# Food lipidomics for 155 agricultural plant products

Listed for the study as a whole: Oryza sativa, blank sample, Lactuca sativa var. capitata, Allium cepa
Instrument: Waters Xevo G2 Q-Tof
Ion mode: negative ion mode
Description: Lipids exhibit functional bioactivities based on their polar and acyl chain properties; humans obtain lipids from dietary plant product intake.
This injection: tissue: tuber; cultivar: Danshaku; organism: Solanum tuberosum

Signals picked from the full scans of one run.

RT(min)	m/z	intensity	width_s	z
10.37	134.893	2.1e2	3	-
10.37	101.938	1.7e2	3	-
10.37	219.847	4.3e2	2	-
10.37	159.974	1.5e2	3	-
10.38	185.914	1.7e2	2	-
10.39	243.895	2.3e2	2	-
10.39	320.712	4.6e2	5	-
10.40	696.463	2.3e2	1	-
10.40	263.891	1.9e2	1	-
10.41	672.480	3.9e2	2	-
10.41	318.717	1.8e2	2	-
10.42	695.463	2.7e2	4	-
10.42	318.722	1.7e2	1	-
10.42	133.041	1.2e2	2	-
10.42	243.902	2.7e2	1	-
10.42	485.281	1.0e2	2	-
10.42	221.842	3.3e2	3	-
10.42	157.932	1.2e2	4	-
10.43	322.716	4.7e2	5	-
10.44	182.836	2.0e2	3	-
10.44	441.979	1.6e2	2	-
10.45	195.811	3.1e2	2	-
10.46	201.952	1.4e2	1	-
10.46	106.040	3.6e2	2	-
10.47	189.858	2.1e2	1	-
10.47	123.056	1.5e2	3	-
10.47	146.879	1.4e2	2	-
10.47	107.024	1.9e2	2	-
10.48	219.848	3.7e2	3	-
10.48	320.707	3.3e2	2	-
10.49	142.880	2.5e2	4	-
10.49	146.963	3.2e2	2	-
10.49	243.896	1.9e2	2	-
10.50	324.708	2.6e2	1	-
10.50	183.012	1.0e2	2	-
10.50	199.801	2.5e2	1	-
10.51	134.892	2.2e2	1	-
10.51	261.884	1.5e2	2	-
10.52	322.715	4.2e2	4	-
10.52	142.884	3.4e2	2	-
